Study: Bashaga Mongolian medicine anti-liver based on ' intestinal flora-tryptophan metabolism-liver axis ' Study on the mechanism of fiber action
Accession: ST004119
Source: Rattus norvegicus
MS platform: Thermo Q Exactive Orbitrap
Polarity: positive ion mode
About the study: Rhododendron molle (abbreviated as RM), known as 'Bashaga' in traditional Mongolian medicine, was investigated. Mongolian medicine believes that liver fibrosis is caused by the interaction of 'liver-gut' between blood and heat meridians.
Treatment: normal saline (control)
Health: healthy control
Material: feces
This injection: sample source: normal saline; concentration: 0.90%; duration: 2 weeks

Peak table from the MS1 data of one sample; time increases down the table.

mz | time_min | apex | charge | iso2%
128.071 | 1.53 | 8.5e5 | - | -
197.056 | 1.53 | 8.5e5 | - | -
131.118 | 1.53 | 8.4e5 | - | -
231.098 | 1.53 | 8.2e5 | - | -
320.145 | 1.53 | 7.9e5 | - | -
451.611 | 1.53 | 7.8e5 | - | -
321.130 | 1.53 | 7.7e5 | - | -
201.087 | 1.53 | 7.6e5 | - | -
216.098 | 1.53 | 7.6e5 | - | -
230.114 | 1.53 | 7.2e5 | - | -
310.150 | 1.53 | 7.1e5 | - | -
306.130 | 1.53 | 7.1e5 | - | -
274.188 | 1.53 | 7.0e5 | - | -
142.087 | 1.53 | 6.9e5 | - | -
253.130 | 1.53 | 6.8e5 | - | -
242.103 | 1.53 | 6.7e5 | - | -
155.034 | 1.53 | 6.6e5 | - | -
217.119 | 1.53 | 6.6e5 | - | -
260.124 | 1.53 | 6.5e5 | - | -
246.134 | 1.53 | 6.4e5 | - | -
202.108 | 1.53 | 6.3e5 | - | -
303.167 | 1.53 | 6.2e5 | - | -
155.082 | 1.53 | 6.2e5 | - | -
222.088 | 1.53 | 6.1e5 | - | -
222.134 | 1.53 | 6.1e5 | - | -
123.056 | 1.53 | 5.9e5 | - | -
340.161 | 1.53 | 5.8e5 | - | -
241.130 | 1.53 | 5.8e5 | - | -
250.093 | 1.53 | 5.7e5 | - | -
101.060 | 1.53 | 5.6e5 | - | -
204.123 | 1.53 | 5.5e5 | - | -
254.114 | 1.53 | 5.4e5 | - | -
306.155 | 1.53 | 5.3e5 | - | -
315.155 | 1.53 | 5.1e5 | - | -
188.103 | 1.53 | 5.1e5 | - | -
185.092 | 1.53 | 5.0e5 | - | -
243.134 | 1.53 | 5.0e5 | - | -
292.140 | 1.53 | 5.0e5 | - | -
441.054 | 1.53 | 4.9e5 | - | -
129.103 | 1.53 | 4.9e5 | - | -
232.093 | 1.53 | 4.9e5 | - | -
200.092 | 1.53 | 4.8e5 | - | -
291.119 | 1.53 | 4.8e5 | - | -
186.088 | 1.53 | 4.7e5 | - | -
172.097 | 1.53 | 4.6e5 | - | -
300.129 | 1.53 | 4.5e5 | - | -
216.087 | 1.53 | 4.5e5 | - | -
205.119 | 1.53 | 4.5e5 | - | -
135.092 | 1.53 | 4.4e5 | - | -
371.182 | 1.53 | 4.3e5 | - | -
317.146 | 1.53 | 4.2e5 | - | -
222.055 | 1.53 | 4.2e5 | - | -
271.046 | 1.53 | 4.2e5 | - | -
319.151 | 1.53 | 4.1e5 | - | -
239.139 | 1.53 | 3.9e5 | - | -
172.108 | 1.53 | 3.9e5 | - | -
351.177 | 1.53 | 3.9e5 | - | -
309.027 | 1.53 | 3.9e5 | - | -
263.124 | 1.53 | 3.9e5 | - | -
174.088 | 1.53 | 3.8e5 | - | -
289.140 | 1.53 | 3.6e5 | - | -
282.155 | 1.53 | 3.6e5 | - | -
206.165 | 1.53 | 3.5e5 | - | -
170.093 | 1.53 | 3.4e5 | - | -
259.104 | 1.53 | 3.4e5 | - | -
244.093 | 1.53 | 3.4e5 | - | -
113.024 | 1.53 | 3.3e5 | - | -
499.075 | 1.53 | 3.3e5 | - | -
378.176 | 1.53 | 3.3e5 | - | -
305.145 | 1.53 | 3.2e5 | - | -
301.140 | 1.53 | 3.1e5 | - | -
126.092 | 1.53 | 3.1e5 | - | -
157.097 | 1.53 | 3.0e5 | - | -
336.166 | 1.53 | 3.0e5 | - | -
605.102 | 1.53 | 2.9e5 | - | -
171.113 | 1.53 | 2.7e5 | - | -
257.150 | 1.53 | 2.4e5 | - | -
246.990 | 1.53 | 2.2e5 | - | -
148.128 | 1.56 | 1.1e6 | - | -
527.159 | 1.56 | 9.9e5 | - | -
262.129 | 1.56 | 8.6e5 | - | -
439.054 | 1.56 | 5.4e5 | - | -
272.065 | 1.56 | 4.9e5 | - | -
322.022 | 1.56 | 3.9e5 | - | -
413.038 | 1.56 | 3.9e5 | - | -
215.996 | 1.56 | 3.6e5 | - | -
159.113 | 1.56 | 3.0e5 | - | -
427.077 | 1.56 | 2.7e5 | - | -
248.150 | 1.56 | 2.7e5 | - | -
199.108 | 1.56 | 1.6e5 | - | -
460.039 | 1.60 | 3.7e5 | - | -
188.985 | 1.60 | 1.9e5 | - | -
173.985 | 1.63 | 1.3e6 | - | -
127.980 | 1.63 | 6.5e5 | - | -
104.964 | 1.63 | 4.7e5 | - | -
144.983 | 1.63 | 4.0e5 | - | -
145.990 | 1.63 | 3.8e5 | - | -
125.987 | 1.63 | 3.7e5 | - | -
144.998 | 1.63 | 2.5e5 | - | -
437.127 | 1.63 | 1.8e5 | - | -
172.977 | 1.67 | 1.2e6 | - | -
149.961 | 1.67 | 4.2e5 | - | -
305.085 | 1.67 | 3.6e5 | - | -
183.081 | 1.67 | 3.5e5 | - | -
150.969 | 1.67 | 2.5e5 | - | -
141.952 | 1.67 | 2.4e5 | - | -
159.013 | 1.67 | 2.3e5 | - | -
136.022 | 1.67 | 2.3e5 | - | -
162.993 | 1.67 | 2.1e5 | - | -
296.145 | 1.67 | 1.2e5 | - | -
221.154 | 1.71 | 1.0e5 | - | -
130.982 | 1.74 | 2.0e5 | - | -
115.964 | 1.74 | 1.7e5 | - | -
144.139 | 1.74 | 1.2e5 | - | -
217.069 | 1.78 | 9.1e5 | - | -
203.959 | 1.78 | 1.4e5 | - | -
284.983 | 1.82 | 1.4e5 | - | -
312.002 | 1.82 | 1.4e5 | - | -
130.017 | 1.82 | 1.3e5 | - | -
148.977 | 1.84 | 2.0e6 | - | -
142.959 | 1.84 | 2.0e6 | 1 | 3
276.897 | 1.84 | 1.9e6 | - | -
136.953 | 1.84 | 1.9e6 | - | -
287.889 | 1.84 | 1.8e6 | - | -
140.962 | 1.84 | 1.5e6 | 1 | 19
184.986 | 1.84 | 1.3e6 | - | -
246.863 | 1.84 | 1.3e6 | - | -
163.965 | 1.84 | 1.3e6 | - | -
145.955 | 1.84 | 1.3e6 | - | -
241.884 | 1.84 | 1.2e6 | - | -
107.951 | 1.84 | 1.2e6 | - | -
131.930 | 1.84 | 1.0e6 | - | -
126.972 | 1.84 | 1.0e6 | - | -
259.895 | 1.84 | 1.0e6 | - | -
149.941 | 1.84 | 9.0e5 | - | -
146.962 | 1.84 | 8.1e5 | - | -
223.989 | 1.84 | 8.0e5 | - | -
176.960 | 1.84 | 7.9e5 | - | -
116.972 | 1.84 | 7.5e5 | - | -
100.932 | 1.84 | 7.5e5 | - | -
160.970 | 1.84 | 7.4e5 | - | -
140.996 | 1.84 | 6.6e5 | - | -
229.975 | 1.84 | 6.1e5 | - | -
158.949 | 1.84 | 5.8e5 | - | -
114.957 | 1.84 | 5.7e5 | - | -
160.965 | 1.84 | 4.6e5 | - | -
177.980 | 1.84 | 4.6e5 | - | -
133.927 | 1.84 | 4.4e5 | - | -
115.965 | 1.84 | 4.1e5 | - | -
115.980 | 1.84 | 3.6e5 | - | -
142.991 | 1.84 | 3.5e5 | - | -
117.980 | 1.84 | 3.4e5 | - | -
108.959 | 1.84 | 3.4e5 | - | -
199.976 | 1.84 | 3.2e5 | - | -
178.960 | 1.84 | 3.0e5 | - | -
187.964 | 1.84 | 2.8e5 | - | -
183.969 | 1.84 | 2.8e5 | - | -
102.092 | 1.84 | 2.7e5 | - | -
179.972 | 1.84 | 2.7e5 | - | -
248.901 | 1.84 | 2.7e5 | - | -
129.979 | 1.84 | 2.6e5 | - | -
221.963 | 1.84 | 2.6e5 | - | -
275.889 | 1.84 | 2.6e5 | - | -
116.952 | 1.84 | 2.6e5 | - | -
116.948 | 1.84 | 2.5e5 | - | -
258.886 | 1.84 | 2.3e5 | - | -
193.930 | 1.84 | 2.3e5 | - | -
114.972 | 1.84 | 2.2e5 | - | -
117.960 | 1.84 | 2.1e5 | - | -
277.905 | 1.84 | 2.1e5 | - | -
303.884 | 1.84 | 2.0e5 | - | -
203.972 | 1.84 | 1.9e5 | - | -
129.959 | 1.84 | 1.8e5 | - | -
131.951 | 1.84 | 1.8e5 | - | -
105.935 | 1.84 | 1.8e5 | - | -
165.963 | 1.84 | 1.7e5 | - | -
121.967 | 1.84 | 1.7e5 | - | -
167.975 | 1.84 | 1.6e5 | - | -
207.965 | 1.84 | 1.6e5 | - | -
234.954 | 1.84 | 1.5e5 | - | -
119.976 | 1.84 | 1.5e5 | - | -
318.908 | 1.84 | 1.5e5 | - | -
112.956 | 1.84 | 1.4e5 | - | -
220.884 | 1.84 | 1.4e5 | - | -
169.978 | 1.84 | 1.4e5 | - | -
220.975 | 1.84 | 1.3e5 | - | -
182.962 | 1.88 | 7.4e5 | - | -
176.128 | 1.88 | 3.6e5 | - | -
290.087 | 1.88 | 2.3e5 | - | -
146.938 | 1.88 | 1.9e5 | - | -
308.900 | 1.88 | 1.7e5 | - | -
143.997 | 1.88 | 1.7e5 | - | -
377.017 | 1.88 | 1.6e5 | - | -
153.998 | 1.88 | 1.4e5 | - | -
219.876 | 1.88 | 1.4e5 | - | -
279.039 | 1.88 | 1.1e5 | - | -
162.969 | 1.91 | 6.7e5 | - | -
172.061 | 1.91 | 3.8e5 | - | -
130.123 | 1.91 | 3.1e5 | - | -
242.892 | 1.91 | 2.4e5 | - | -
